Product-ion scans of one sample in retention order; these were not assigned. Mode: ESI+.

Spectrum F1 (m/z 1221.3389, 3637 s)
[331.0997, 0.29] [430.1899, 0.58] [478.3091, 0.66] [599.6014, 0.35] [613.6848, 0.37] [620.6160, 0.60] [677.7720, 0.36] [777.8545, 0.33] [807.5132, 0.54] [827.7828, 0.34] [871.7208, 0.58] [875.4993, 0.47] [940.9836, 0.31] [960.4031, 0.76] [1019.9359, 0.61] [1134.5220, 0.59] [1149.7915, 0.56] [1203.9462, 1.00]

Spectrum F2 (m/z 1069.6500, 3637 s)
[788.3302, 0.10] [789.3329, 0.13] [843.3909, 0.06] [844.3925, 0.44] [845.3959, 0.72] [900.4545, 0.41] [901.4579, 0.96] [956.5182, 0.26] [957.5209, 1.00] [1013.5822, 0.19]

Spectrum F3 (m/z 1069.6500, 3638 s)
[956.6667, 0.06] [957.6442, 0.19] [1012.8851, 0.28] [1013.6814, 1.00] [1014.5037, 0.06]

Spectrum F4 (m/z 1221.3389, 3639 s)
[445.1427, 0.21] [580.3384, 0.23] [612.3943, 0.31] [730.5310, 0.28] [817.8573, 0.20] [827.7971, 0.91] [901.8201, 0.27] [905.2200, 0.19] [906.6471, 1.00] [980.1848, 0.23] [1084.0555, 0.23] [1092.2439, 0.29] [1136.8445, 0.40] [1162.0968, 0.27] [1164.8033, 0.26] [1201.8462, 0.29] [1203.0980, 0.84] [1203.8821, 0.38]

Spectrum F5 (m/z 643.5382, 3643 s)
[359.2521, 0.11] [585.5471, 0.06] [606.6376, 0.05] [607.5594, 0.05] [624.7164, 1.00] [625.6752, 0.49] [626.6146, 0.05]

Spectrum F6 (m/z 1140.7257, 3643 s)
[369.1807, 0.06] [419.2520, 0.06] [607.4086, 1.00] [689.2975, 0.05] [745.3607, 0.24] [801.4210, 0.41] [843.3928, 0.09] [899.4538, 0.23] [955.5144, 0.35] [983.5874, 0.06] [1011.5768, 0.11] [1039.6460, 0.11]

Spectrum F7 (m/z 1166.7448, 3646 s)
[100.1117, 0.27] [787.3237, 0.04] [843.3881, 0.32] [899.4513, 0.60] [955.5133, 1.00] [1011.5748, 0.42] [1067.6390, 0.05]

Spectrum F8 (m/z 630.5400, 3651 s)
[163.0249, 0.05] [165.1110, 0.05] [175.1642, 0.04] [191.0755, 0.17] [193.1392, 0.09] [220.0514, 0.06] [264.2508, 0.08] [301.0834, 0.43] [355.3662, 0.06] [356.2536, 0.13] [357.2784, 0.10] [377.3192, 0.05] [525.5258, 0.07] [553.5420, 0.09] [611.6912, 0.13] [612.6494, 1.00] [613.6561, 0.10]

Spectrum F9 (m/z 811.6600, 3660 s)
[184.0346, 0.15] [627.6588, 0.06] [628.6339, 0.04] [630.7261, 0.06] [631.7205, 0.07] [750.8778, 0.08] [751.6974, 1.00] [752.6064, 0.47]

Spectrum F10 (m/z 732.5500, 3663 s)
[184.0206, 1.00] [364.2581, 0.06] [365.2864, 0.07] [392.2880, 0.06] [393.3139, 0.10] [394.3115, 0.05] [591.6246, 0.76] [714.6567, 0.12] [715.6951, 0.05]

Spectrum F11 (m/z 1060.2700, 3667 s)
[267.0016, 0.44] [340.9202, 0.43] [342.9579, 0.44] [355.0294, 0.73] [356.1775, 0.75] [357.0906, 1.00] [358.0593, 0.44] [371.0307, 0.68] [372.0748, 0.50] [373.1467, 0.80] [431.1380, 0.62] [433.2277, 0.65] [445.0873, 0.40] [446.1406, 0.64] [447.0698, 0.66] [461.2694, 0.95] [578.5859, 0.64] [1041.9562, 0.47]

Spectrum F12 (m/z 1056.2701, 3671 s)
[251.0478, 0.22] [267.0226, 0.39] [281.0511, 0.51] [282.1403, 0.23] [325.0640, 0.15] [341.0139, 0.59] [342.0827, 0.25] [355.0900, 1.00] [356.1785, 0.50] [371.0853, 0.99] [372.1370, 0.66] [429.1951, 0.44] [430.1689, 0.46] [445.1063, 0.73] [446.1475, 0.51] [503.1159, 0.15] [519.2670, 0.14] [520.1942, 0.17]

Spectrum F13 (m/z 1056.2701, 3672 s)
[249.0829, 0.04] [250.9730, 0.09] [267.0636, 0.22] [281.0566, 0.41] [297.1437, 0.05] [325.0379, 0.15] [341.0481, 0.54] [355.0874, 0.98] [371.1082, 1.00] [429.1072, 0.47] [445.1232, 0.89] [503.2069, 0.11] [519.2175, 0.15] [593.2833, 0.05]

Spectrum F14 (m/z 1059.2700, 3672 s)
[266.9922, 0.34] [281.0443, 0.54] [341.0258, 0.49] [341.9621, 0.43] [355.0307, 1.00] [356.1194, 0.68] [357.0068, 0.68] [371.1829, 0.94] [372.1813, 0.63] [373.1942, 0.60] [374.1828, 0.30] [429.0724, 0.44] [430.1700, 0.57] [431.1503, 0.33] [445.1948, 0.78] [446.2326, 0.49] [447.1758, 0.57] [448.1989, 0.35]

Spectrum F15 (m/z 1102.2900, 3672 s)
[430.1342, 0.25] [498.5125, 0.48] [670.4015, 0.15] [695.7961, 0.16] [748.6229, 0.15] [835.8984, 0.15] [846.6376, 0.33] [849.3958, 0.19] [869.9736, 0.14] [948.2748, 0.39] [965.9768, 0.14] [982.7656, 0.17] [1017.5879, 0.32] [1041.9712, 0.18] [1079.6750, 1.00] [1083.8967, 0.49] [1085.1311, 0.19] [1090.5653, 0.22]

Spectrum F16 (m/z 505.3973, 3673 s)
[281.0876, 0.20] [282.0266, 0.09] [283.1029, 0.22] [341.8333, 0.07] [343.1841, 0.09] [416.2562, 0.06] [417.2244, 0.16] [442.3188, 0.06] [445.4859, 0.14] [447.3450, 0.17] [449.4469, 0.06] [459.4854, 0.10] [460.3985, 0.41] [469.5163, 0.14] [487.4375, 1.00] [488.3832, 0.25] [489.2307, 0.09] [497.0712, 0.10]

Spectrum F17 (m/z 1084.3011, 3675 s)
[243.1339, 0.11] [265.3332, 0.15] [269.0984, 0.19] [282.1238, 0.14] [341.0126, 0.65] [341.9546, 0.41] [355.0763, 0.80] [371.1811, 0.46] [372.1809, 0.22] [390.3447, 0.11] [429.1503, 0.68] [445.2133, 1.00] [446.1691, 0.15] [504.1559, 0.14] [519.2738, 0.15] [520.3165, 0.23] [839.3552, 0.20] [1024.9076, 0.15]

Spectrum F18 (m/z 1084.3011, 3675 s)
[266.9872, 0.26] [281.1567, 0.14] [325.0712, 0.13] [341.0803, 0.55] [355.1996, 0.44] [371.1891, 1.00] [428.3924, 0.09] [429.1501, 0.97] [444.1458, 0.09] [445.2197, 0.59] [742.9257, 0.10] [756.5474, 0.09] [853.9069, 0.10] [877.1124, 0.10] [942.8458, 0.09] [1024.2985, 0.10] [1027.7994, 0.09] [1066.7937, 0.20]

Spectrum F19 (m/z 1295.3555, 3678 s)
[341.0982, 0.08] [355.0655, 0.21] [356.0963, 0.05] [357.0453, 0.11] [371.2575, 0.05] [430.2363, 0.12] [431.0947, 0.11] [502.8090, 0.12] [522.2830, 0.07] [577.1649, 0.10] [631.5201, 0.08] [1194.3400, 0.07] [1245.2917, 0.12] [1261.2312, 1.00] [1278.9948, 0.04]

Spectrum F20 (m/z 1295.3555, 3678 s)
[299.0968, 0.06] [342.0083, 0.07] [355.1085, 0.17] [395.3895, 0.06] [429.1276, 0.08] [430.1856, 0.07] [503.2192, 0.19] [521.3605, 0.07] [934.0096, 0.09] [935.2379, 0.07] [1258.6742, 0.14] [1260.3328, 1.00]

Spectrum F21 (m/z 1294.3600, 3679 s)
[266.9713, 0.06] [281.0679, 0.23] [341.2059, 0.09] [355.0929, 0.23] [371.2138, 0.06] [429.3298, 0.40] [445.2532, 0.07] [503.1488, 0.20] [519.2104, 0.06] [604.6857, 0.07] [784.6821, 0.07] [902.4105, 0.08] [986.7648, 0.09] [1073.5050, 0.07] [1238.8644, 0.06] [1243.3077, 0.08] [1258.0736, 0.22] [1259.3052, 1.00]

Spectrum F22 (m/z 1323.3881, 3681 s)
[281.1344, 0.24] [283.1778, 0.21] [327.1407, 0.18] [341.1027, 0.28] [341.9000, 0.31] [355.0722, 0.46] [355.9717, 0.43] [369.1288, 0.15] [371.3229, 0.19] [429.1935, 1.00] [430.2219, 0.51] [446.1857, 0.19] [503.2997, 0.17] [504.1772, 0.24] [505.2212, 0.26] [1023.3577, 0.14] [1260.9225, 0.63] [1261.6401, 0.39]

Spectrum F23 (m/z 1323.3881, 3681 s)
[281.1816, 0.22] [325.1026, 0.50] [341.0835, 0.12] [344.9756, 0.10] [355.1230, 0.99] [356.0859, 0.28] [362.6555, 0.13] [371.1438, 0.11] [416.0577, 0.09] [429.1567, 1.00] [430.2203, 0.24] [445.3668, 0.40] [446.1773, 0.22] [503.1166, 0.26] [504.2231, 0.56] [577.2292, 0.23] [1259.4301, 0.35] [1260.4520, 1.00]

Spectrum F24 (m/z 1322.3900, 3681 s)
[267.0215, 0.08] [281.0669, 0.21] [325.1292, 0.21] [326.9906, 0.15] [341.1413, 0.18] [355.1139, 1.00] [371.1337, 0.07] [429.2621, 0.68] [430.4685, 0.06] [445.3232, 0.07] [503.1706, 0.26] [563.3287, 0.11] [577.2158, 0.12] [1149.9834, 0.06] [1185.6473, 0.10] [1258.2568, 0.09] [1259.2480, 0.36] [1259.8611, 0.10]

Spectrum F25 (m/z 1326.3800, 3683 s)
[281.0875, 0.16] [327.9332, 0.15] [328.9057, 0.15] [341.0387, 0.35] [342.9493, 0.41] [355.1505, 0.25] [356.1749, 0.15] [357.1707, 0.35] [372.3600, 0.31] [429.1261, 0.18] [430.1525, 0.50] [431.2079, 0.51] [432.2639, 0.20] [504.1602, 0.42] [505.2523, 0.16] [1246.7111, 0.14] [1262.2617, 0.44] [1263.3469, 1.00]

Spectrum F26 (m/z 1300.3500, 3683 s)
[1078.3528, 0.27] [1265.2036, 1.00]

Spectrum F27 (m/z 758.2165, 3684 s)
[149.0442, 0.66] [167.0546, 0.15] [184.0724, 0.34] [221.0833, 0.42] [223.0624, 0.05] [225.0419, 0.32] [239.0937, 0.21] [281.0500, 0.73] [285.0084, 0.15] [299.0605, 1.00] [326.9641, 0.05] [341.0165, 0.45] [344.9749, 0.22] [355.0685, 0.43] [359.0271, 0.73] [415.0350, 0.53] [429.0870, 0.15] [475.0016, 0.06]

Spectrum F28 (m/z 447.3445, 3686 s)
[99.0999, 0.17] [141.0597, 0.66] [148.9398, 0.07] [289.0650, 1.00] [307.2188, 0.31] [431.0664, 0.20]

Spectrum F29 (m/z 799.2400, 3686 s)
[184.0301, 1.00] [657.6790, 0.24] [658.6390, 0.07] [739.6034, 0.23] [740.6157, 0.11] [755.6115, 0.12] [756.6768, 0.05] [781.7434, 0.19]

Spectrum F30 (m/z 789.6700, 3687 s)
[184.0185, 1.00] [185.0295, 0.19] [771.7322, 0.14]

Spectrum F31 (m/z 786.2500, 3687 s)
[184.0005, 1.00] [429.2001, 0.06] [503.1301, 0.08] [602.5975, 0.09] [603.5713, 0.04] [643.6582, 0.04] [644.6270, 0.17] [645.5832, 0.08] [725.6149, 0.07] [726.5543, 0.55] [727.6311, 0.18] [767.7579, 0.09] [768.8379, 0.08]

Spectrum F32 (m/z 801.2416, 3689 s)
[183.9935, 0.87] [184.9786, 0.16] [234.1903, 0.07] [478.4118, 0.04] [549.6415, 0.04] [594.6399, 0.04] [619.7294, 0.10] [638.8678, 0.09] [659.6735, 1.00] [660.7142, 0.72] [723.7529, 0.06] [741.6157, 0.18] [756.8120, 0.05] [757.6714, 0.13] [758.7855, 0.07] [782.7815, 0.19] [783.8654, 0.16]

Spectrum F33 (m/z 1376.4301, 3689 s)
[483.9598, 0.35] [723.4050, 0.36] [1011.9167, 0.22] [1024.2528, 0.42] [1172.8848, 0.60] [1235.2002, 0.24] [1320.7211, 0.52] [1346.5674, 1.00]

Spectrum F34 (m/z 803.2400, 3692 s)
[184.0339, 1.00] [185.0293, 0.06] [660.7404, 0.04] [661.6613, 0.26] [662.7184, 0.06] [678.7092, 0.09] [679.6791, 0.12] [743.3540, 0.05] [744.7617, 0.09] [759.5841, 0.59] [760.5729, 0.33] [784.8071, 0.06] [785.7268, 0.06]

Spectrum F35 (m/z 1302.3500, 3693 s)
[96.8987, 0.19] [143.8262, 0.19] [250.2731, 0.20] [339.9747, 0.20] [354.9529, 0.24] [365.8106, 0.22] [379.0345, 0.19] [393.7198, 0.27] [454.1600, 0.20] [613.5999, 0.22] [1160.5901, 0.24] [1280.7052, 0.22] [1283.5605, 0.19] [1297.6003, 1.00]

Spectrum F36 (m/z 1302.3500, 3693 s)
[1301.4489, 0.82] [1302.4375, 1.00]

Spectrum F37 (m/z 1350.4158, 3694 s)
[443.4739, 0.29] [608.1421, 0.36] [737.5393, 0.34] [756.6753, 0.36] [809.7534, 0.46] [889.9414, 0.41] [938.1381, 0.27] [1062.5145, 0.46] [1082.4728, 0.41] [1132.2152, 0.52] [1192.1259, 0.24] [1288.0447, 0.25] [1289.3854, 0.47] [1291.0188, 0.29] [1294.8125, 0.51] [1308.4961, 0.26] [1316.3170, 0.31] [1332.4641, 1.00]

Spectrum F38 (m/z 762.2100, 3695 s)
[149.0442, 0.48] [151.0412, 0.19] [184.0723, 1.00] [221.0835, 0.20] [225.0420, 0.15] [281.0496, 0.21] [282.0505, 0.14] [283.0470, 0.25] [299.0607, 0.29] [300.0612, 0.23] [301.0574, 0.38] [343.0143, 0.19] [357.0659, 0.16] [359.0296, 0.14] [360.0276, 0.15] [361.0245, 0.33] [362.0259, 0.12] [417.0328, 0.20]

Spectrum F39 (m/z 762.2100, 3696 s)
[184.0292, 0.39] [281.0107, 0.66] [282.0409, 0.49] [283.0305, 1.00] [284.0441, 0.32] [285.1072, 0.20] [343.0681, 0.19] [357.0709, 0.19] [429.0475, 0.12] [430.1245, 0.19] [431.1069, 0.58] [432.1215, 0.32] [433.0475, 0.38] [503.1248, 0.12] [504.1509, 0.20] [505.1573, 0.86] [506.1574, 0.59] [507.1194, 0.91]

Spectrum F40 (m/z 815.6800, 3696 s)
[184.0065, 1.00] [184.9702, 0.21] [185.9546, 0.06] [796.7467, 0.11] [797.7773, 0.19]

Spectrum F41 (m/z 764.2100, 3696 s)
[149.0440, 0.12] [151.0408, 0.07] [184.0722, 1.00] [185.0761, 0.13] [283.0471, 0.07] [301.0573, 0.11] [302.0582, 0.05] [303.0540, 0.05] [361.0251, 0.07] [362.0248, 0.06] [363.0229, 0.05] [419.0315, 0.04]

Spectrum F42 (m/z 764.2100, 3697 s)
[184.0289, 1.00] [184.9937, 0.22] [281.0750, 0.33] [282.0750, 0.33] [283.0680, 0.78] [284.0991, 0.44] [285.0715, 0.41] [343.0453, 0.13] [431.1443, 0.23] [432.1984, 0.22] [433.1351, 0.43] [434.1085, 0.21] [435.1302, 0.17] [505.1643, 0.20] [506.1585, 0.38] [507.1871, 0.90] [508.1677, 0.52] [509.1417, 0.47]

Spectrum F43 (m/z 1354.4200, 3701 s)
[497.1036, 0.14] [560.4001, 0.56] [880.8936, 0.25] [1003.0297, 0.61] [1059.0312, 0.58] [1098.2882, 0.50] [1294.9269, 1.00] [1336.4309, 0.32]

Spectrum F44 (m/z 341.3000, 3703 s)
[95.1106, 0.27] [97.1300, 0.25] [109.1130, 0.22] [123.0407, 0.23] [125.1259, 0.05] [137.0535, 0.19] [151.1727, 0.11] [265.2783, 0.04] [266.2899, 0.10] [267.2854, 0.48] [281.2449, 0.22] [285.2915, 1.00] [299.2661, 0.06] [305.3066, 0.05] [323.2873, 0.16] [324.3954, 0.09] [325.0457, 0.28] [326.0374, 0.31]

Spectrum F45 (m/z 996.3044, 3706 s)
[267.0185, 0.12] [341.1104, 0.17] [342.1042, 0.10] [355.1554, 0.16] [356.1540, 0.13] [371.0992, 0.30] [372.2007, 0.19] [389.3008, 0.12] [415.3311, 0.10] [429.1222, 0.21] [430.2340, 0.09] [445.0999, 0.19] [446.1389, 0.16] [519.1348, 0.09] [813.8262, 0.08] [835.8165, 1.00] [979.0175, 0.14] [979.9351, 0.09]

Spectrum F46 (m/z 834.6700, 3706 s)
[446.3679, 0.09] [649.7133, 0.07] [652.7432, 0.06] [747.5670, 0.06] [774.6561, 0.17] [775.6830, 0.19] [776.6819, 1.00]

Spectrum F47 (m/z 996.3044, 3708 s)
[267.0111, 0.38] [281.0810, 0.28] [325.0408, 0.19] [341.0776, 0.49] [355.1457, 1.00] [371.1019, 0.90] [389.3596, 0.14] [429.1778, 0.94] [445.1039, 1.00] [503.2012, 0.12] [519.1394, 0.28] [741.6176, 0.11] [813.9153, 0.37] [834.8436, 0.30] [907.9114, 0.17] [911.6204, 0.13] [978.0215, 0.41] [979.0577, 0.31]

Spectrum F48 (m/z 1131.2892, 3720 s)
[267.0003, 0.25] [281.1093, 0.31] [325.0786, 0.20] [341.0206, 0.61] [342.0776, 0.27] [343.0945, 0.21] [355.0916, 1.00] [356.1259, 0.31] [357.1279, 0.40] [371.1747, 0.77] [372.1910, 0.46] [373.2054, 0.31] [429.1938, 0.45] [431.2782, 0.21] [445.1499, 0.46] [446.2307, 0.37] [447.1492, 0.27] [1114.1404, 0.26]

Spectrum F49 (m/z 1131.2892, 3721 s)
[266.9145, 0.33] [267.9165, 0.10] [281.0262, 0.22] [324.9396, 0.20] [341.0119, 0.55] [341.9862, 0.23] [355.0972, 1.00] [356.1072, 0.45] [371.1116, 0.76] [372.1123, 0.44] [429.1460, 0.54] [430.1797, 0.34] [445.0590, 0.72] [446.1790, 0.49] [503.2659, 0.10] [504.2693, 0.12] [519.1727, 0.11] [520.1374, 0.15]

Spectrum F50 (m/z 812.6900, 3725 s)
[184.0975, 0.51] [208.0695, 0.07] [627.6066, 0.86] [628.6724, 0.05] [632.7666, 0.13] [650.8082, 0.04] [671.7139, 0.12] [752.7334, 0.09] [753.6697, 0.47] [794.7982, 1.00] [795.7443, 0.10]

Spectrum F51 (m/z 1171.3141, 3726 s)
[429.1545, 0.30] [590.2763, 0.22] [613.4343, 0.36] [794.7498, 0.26] [807.6581, 0.23] [825.8151, 0.21] [835.8525, 0.29] [837.8461, 0.29] [875.0403, 0.28] [1010.8213, 0.46] [1014.7976, 0.26] [1042.7993, 0.26] [1058.1646, 0.27] [1110.1050, 0.51] [1112.7312, 0.29] [1121.8193, 0.30] [1153.9377, 1.00] [1155.2061, 0.94]

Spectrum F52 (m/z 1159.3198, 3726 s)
[267.0503, 0.16] [281.1495, 0.22] [341.0078, 0.27] [355.0844, 0.66] [371.0958, 0.17] [429.1131, 1.00] [430.9044, 0.13] [445.2712, 0.24] [503.1690, 0.33] [998.7705, 0.09] [1096.9170, 0.09] [1098.8596, 0.09] [1099.9747, 0.13] [1100.8954, 0.14] [1109.5031, 0.09] [1111.2941, 0.97] [1125.3893, 0.39] [1142.0476, 0.11]

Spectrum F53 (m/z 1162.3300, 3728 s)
[267.1173, 0.05] [281.0658, 0.09] [341.0608, 0.07] [342.0591, 0.07] [355.0575, 0.33] [356.1354, 0.15] [357.1479, 0.17] [429.2230, 0.27] [430.2144, 0.18] [431.0882, 0.21] [503.2451, 0.06] [504.0820, 0.08] [505.2224, 0.07] [1097.2476, 0.05] [1111.8427, 0.08] [1112.6458, 0.14] [1113.3473, 1.00] [1127.3732, 0.34]

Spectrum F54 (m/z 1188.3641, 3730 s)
[266.9793, 0.08] [281.0251, 0.34] [281.9717, 0.12] [340.9777, 0.28] [342.0535, 0.17] [355.0239, 1.00] [356.0665, 0.43] [371.1228, 0.08] [372.1671, 0.09] [429.0463, 0.98] [430.0295, 0.48] [445.0749, 0.07] [446.1647, 0.15] [503.0900, 0.33] [504.1329, 0.29] [1112.2396, 0.38] [1126.4727, 0.21] [1171.1993, 0.08]

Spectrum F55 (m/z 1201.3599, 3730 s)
[355.1125, 0.35] [429.0789, 0.39] [503.1699, 0.28] [575.5480, 0.26] [893.9435, 0.21] [942.2576, 0.19] [981.8678, 0.24] [1121.2271, 0.19] [1123.8149, 0.23] [1128.0444, 0.29] [1128.8279, 0.23] [1142.9270, 0.58] [1143.8591, 0.59] [1148.7899, 0.19] [1157.2998, 0.31] [1184.1892, 1.00] [1185.0829, 0.47] [1187.0339, 0.45]

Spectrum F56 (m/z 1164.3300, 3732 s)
[266.9774, 0.05] [281.1555, 0.08] [341.2264, 0.05] [343.0797, 0.07] [355.0864, 0.18] [356.1126, 0.18] [357.1141, 0.14] [358.0334, 0.08] [429.2128, 0.17] [430.1619, 0.17] [431.0768, 0.22] [432.1913, 0.12] [503.3238, 0.07] [504.1956, 0.05] [505.2262, 0.09] [1113.7249, 0.10] [1115.2344, 1.00] [1129.3744, 0.38]

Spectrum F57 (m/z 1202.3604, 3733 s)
[504.0568, 0.31] [616.4186, 0.56] [686.0361, 0.32] [880.6387, 0.25] [919.9155, 0.23] [968.1555, 0.28] [968.9973, 0.20] [984.0896, 0.67] [1074.0812, 0.14] [1088.0992, 0.62] [1129.9338, 0.47] [1159.9833, 1.00] [1168.7864, 0.36] [1186.7795, 0.19]

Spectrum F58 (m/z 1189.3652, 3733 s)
[281.0535, 0.21] [282.2159, 0.21] [340.9883, 0.51] [341.9799, 0.15] [343.1932, 0.18] [355.1125, 0.87] [356.1916, 0.52] [357.1580, 0.31] [371.2001, 0.19] [429.1625, 0.75] [430.1945, 1.00] [431.1304, 0.67] [432.1734, 0.14] [503.4875, 0.15] [504.2348, 0.21] [505.2002, 0.21] [1114.1720, 0.80] [1128.4624, 0.89]

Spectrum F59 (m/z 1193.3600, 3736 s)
[343.0218, 0.22] [355.1285, 0.23] [356.1595, 0.47] [357.1057, 0.60] [358.1152, 0.22] [359.0667, 0.15] [429.1964, 0.35] [430.2238, 0.17] [431.1386, 0.37] [432.1772, 0.40] [434.1824, 0.28] [505.2109, 0.23] [506.2526, 0.23] [747.6136, 0.17] [1093.9563, 0.17] [1116.3409, 1.00] [1130.4445, 0.42] [1176.3422, 0.16]

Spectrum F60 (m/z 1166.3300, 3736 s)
[118.8504, 0.84] [136.1759, 0.74] [195.8743, 0.84] [264.2079, 0.76] [328.1167, 0.76] [331.7916, 0.77] [409.0913, 0.80] [424.9279, 0.75] [439.6510, 0.93] [456.0330, 0.76] [490.5048, 0.79] [635.5892, 0.98] [644.6199, 0.89] [695.1986, 0.93] [775.0428, 0.80] [785.1140, 0.79] [909.4700, 0.76] [918.7189, 1.00]

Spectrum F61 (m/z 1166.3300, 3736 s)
[356.0503, 0.10] [357.0836, 0.11] [431.0558, 0.15] [432.1344, 0.12] [433.1740, 0.12] [505.2402, 0.08] [1116.3101, 0.11] [1117.3292, 1.00] [1131.4413, 0.16] [1148.0768, 0.10]

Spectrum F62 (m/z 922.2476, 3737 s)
[207.0767, 0.10] [237.0378, 1.00] [281.0801, 0.06] [311.0608, 0.18] [341.0651, 0.07] [355.1378, 0.12] [371.0715, 0.08] [429.1693, 0.08] [445.2640, 0.07] [459.0654, 0.07] [533.2924, 0.04] [607.1884, 0.08] [836.8602, 0.06] [837.8314, 0.08] [862.7306, 0.04] [863.7435, 0.05] [903.9182, 0.09] [904.7859, 0.08]

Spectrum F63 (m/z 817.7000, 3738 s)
[184.0348, 1.00] [185.0043, 0.20] [186.0897, 0.07] [757.6853, 0.04] [758.6439, 0.04] [798.7352, 0.10] [799.7561, 0.12]

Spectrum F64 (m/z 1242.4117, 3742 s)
[538.5260, 0.35] [553.6816, 0.26] [591.4335, 0.33] [637.2023, 0.26] [726.6637, 0.31] [815.5394, 0.26] [919.7924, 0.42] [925.0474, 0.33] [927.5338, 0.39] [937.9817, 0.34] [960.8049, 0.29] [1018.1239, 0.35] [1167.7495, 0.40] [1170.5211, 0.26] [1182.0968, 0.29] [1183.4441, 0.56] [1225.2424, 1.00] [1226.1332, 0.66]

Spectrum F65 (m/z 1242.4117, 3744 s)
[425.1948, 0.15] [431.1138, 0.15] [586.6456, 0.21] [589.4361, 0.16] [660.7977, 0.15] [692.0186, 0.18] [848.2773, 0.15] [1074.6852, 0.16] [1126.6067, 0.18] [1136.9648, 0.18] [1154.3325, 0.16] [1182.4281, 0.49] [1183.1342, 0.17] [1184.1185, 0.23] [1197.4932, 0.19] [1206.2190, 0.19] [1224.2465, 1.00] [1225.0459, 0.38]

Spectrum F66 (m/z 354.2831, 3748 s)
[103.0394, 1.00] [175.0608, 0.67] [336.3996, 0.06] [337.2327, 0.30]

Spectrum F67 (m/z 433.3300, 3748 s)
[98.9837, 1.00] [149.0224, 0.49] [208.9517, 0.21] [210.9489, 0.29] [320.9186, 0.05]

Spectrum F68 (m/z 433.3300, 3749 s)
[85.1118, 0.34] [99.0915, 0.14] [127.0275, 0.59] [141.0640, 0.73] [148.9614, 0.26] [274.1457, 0.05] [275.0852, 0.97] [289.0421, 1.00] [293.1050, 0.35] [307.1470, 0.31] [318.9353, 0.06] [320.8621, 0.47] [321.9729, 0.05] [322.8758, 0.34] [345.0954, 0.08] [415.3628, 0.17] [416.3476, 0.05] [424.8816, 0.10]

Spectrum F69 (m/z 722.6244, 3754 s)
[184.0722, 1.00] [185.0761, 0.23] [186.0765, 0.10] [423.3385, 0.04] [598.5490, 0.05]

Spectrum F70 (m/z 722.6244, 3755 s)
[183.9750, 0.47] [364.2128, 0.14] [421.3874, 0.17] [422.3950, 0.23] [423.3007, 0.29] [424.3034, 0.26] [425.3436, 0.21] [589.6079, 0.23] [598.7651, 0.29] [602.6481, 0.13] [603.5613, 0.44] [607.5530, 0.15] [659.5833, 0.22] [664.5756, 0.12] [677.6235, 0.29] [687.5468, 0.18] [704.5599, 0.41] [705.5745, 1.00]

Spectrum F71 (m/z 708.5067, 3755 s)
[184.0723, 0.12] [439.2009, 0.20] [495.2634, 1.00] [551.3255, 0.48] [607.3878, 0.11]

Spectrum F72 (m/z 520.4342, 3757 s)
[475.3525, 1.00] [501.5784, 0.06] [502.5402, 0.30] [503.3786, 0.18]

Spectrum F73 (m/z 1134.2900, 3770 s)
[281.1083, 0.34] [325.0891, 0.35] [341.0988, 0.41] [343.0030, 0.66] [355.0499, 0.73] [356.1852, 0.92] [357.1733, 0.79] [371.1962, 0.61] [372.2086, 0.63] [373.1299, 1.00] [374.1599, 0.52] [430.2554, 0.39] [431.2603, 0.83] [432.1486, 0.37] [445.1730, 0.64] [446.1552, 0.70] [447.2701, 0.89] [448.2267, 0.32]

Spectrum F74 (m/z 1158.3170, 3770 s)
[266.8885, 0.34] [280.9738, 0.19] [340.9502, 0.69] [342.0562, 0.28] [355.0273, 1.00] [356.0310, 0.40] [371.1075, 0.63] [429.0497, 0.61] [445.1417, 0.56] [503.7596, 0.22] [891.8571, 0.21] [996.8502, 0.27] [997.8254, 0.22] [1078.0630, 0.28] [1100.2795, 0.24] [1110.8218, 0.20] [1140.6840, 0.39] [1141.7213, 0.38]

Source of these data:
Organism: Mus musculus
Mass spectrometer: LTQ Orbitrap Velos
Study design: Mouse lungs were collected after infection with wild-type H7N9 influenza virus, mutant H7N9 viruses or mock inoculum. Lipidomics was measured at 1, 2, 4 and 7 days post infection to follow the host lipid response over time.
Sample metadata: material: lung; time: 1 days; method: lipidomics LC-MS/MS positive mode, LTQ Orbitrap Velos
Data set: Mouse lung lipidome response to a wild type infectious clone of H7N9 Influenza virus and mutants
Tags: omics, lipidomics, H7N9
